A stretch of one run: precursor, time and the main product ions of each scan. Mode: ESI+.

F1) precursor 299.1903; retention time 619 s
80.9424 [97] 100.0777 [84] 111.0387 [70] 111.9808 [84] 115.9557 [59] 139.0789 [65] 253.1749 [46] 259.9009 [46]
260.9771 [49] 277.0784 [78] 283.1685 [100] 297.1753 [46] 297.2423 [49]

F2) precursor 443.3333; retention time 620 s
123.0348 [5] 161.0183 [5] 191.8958 [6] 217.9713 [4] 268.9947 [7] 318.2271 [8] 353.1975 [5] 395.2035 [4]
402.2049 [7] 402.3246 [8] 441.1756 [7] 441.2753 [6] 441.3184 [15] 443.3339 [100]

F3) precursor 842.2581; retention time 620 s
123.0388 [15] 234.1382 [14] 325.2230 [14] 371.2177 [16] 487.3206 [16] 559.5073 [22] 797.0366 [14] 838.2352 [21]
838.5903 [28] 839.5786 [20] 839.8297 [20] 839.9277 [25] 840.5978 [23] 842.2455 [100]

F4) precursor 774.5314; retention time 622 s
117.0932 [21] 343.0875 [13] 394.7631 [12] 435.2994 [12] 439.7630 [12] 453.7762 [12] 497.3304 [14] 516.3441 [17]
578.6237 [14] 725.8469 [13] 769.5284 [12] 770.6190 [13] 771.5878 [12] 774.5304 [100]

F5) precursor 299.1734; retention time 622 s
84.0531 [77] 90.9752 [49] 124.0952 [56] 170.9843 [46] 187.0921 [56] 189.9770 [56] 191.0275 [41] 247.0074 [41]
253.1669 [100] 284.0595 [41] 284.1845 [54] 297.2397 [85]

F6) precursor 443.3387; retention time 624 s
107.9622 [4] 158.0030 [5] 167.0654 [4] 182.1035 [4] 273.0714 [4] 310.1323 [4] 348.8681 [4] 355.1263 [4]
361.0047 [5] 376.1446 [5] 441.2164 [4] 441.3208 [8] 441.3685 [7] 443.3374 [100]

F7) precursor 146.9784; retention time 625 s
105.9536 [9] 117.9555 [9] 119.9706 [5] 120.9413 [8] 121.9641 [8] 123.9638 [100] 131.9572 [6] 131.9705 [6]
133.9584 [77] 146.9800 [56]

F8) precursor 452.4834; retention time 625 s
120.9875 [10] 143.0813 [10] 145.0135 [8] 239.0279 [8] 257.1630 [10] 273.1024 [10] 275.1317 [8] 285.0528 [9]
309.1324 [11] 351.1809 [8] 380.2430 [8] 412.9406 [10] 450.2379 [8] 452.4834 [100]

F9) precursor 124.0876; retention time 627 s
83.0585 [4] 124.0869 [100]

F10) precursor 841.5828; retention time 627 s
313.2039 [11] 753.8401 [11] 782.4918 [10] 796.0652 [11] 805.5931 [12] 817.6085 [15] 837.5807 [15] 837.9138 [15]
838.1805 [11] 838.2387 [17] 838.8920 [14] 839.6222 [14] 839.9417 [11] 841.5846 [100]

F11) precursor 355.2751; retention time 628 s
146.9933 [40] 167.0673 [32] 169.0226 [38] 180.1075 [44] 185.9489 [42] 190.9009 [54] 219.2751 [44] 251.1238 [44]
256.0809 [38] 301.9068 [36] 312.1452 [36] 353.1156 [38] 353.1640 [38] 353.3512 [100]

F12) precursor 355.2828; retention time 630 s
123.0441 [9] 162.9893 [4] 173.0748 [5] 176.8858 [7] 177.0934 [4] 187.0283 [5] 188.0088 [4] 192.1335 [5]
256.8921 [4] 310.3014 [4] 353.1613 [8] 353.1934 [6] 353.3457 [11] 355.2798 [100]

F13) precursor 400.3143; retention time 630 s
90.9756 [9] 117.9605 [20] 151.9814 [16] 245.9269 [8] 288.9326 [11] 326.9747 [8] 339.1634 [8] 357.9776 [11]
368.0006 [15] 378.0016 [23] 387.0092 [11] 398.2397 [10] 398.3213 [10] 400.3109 [100]
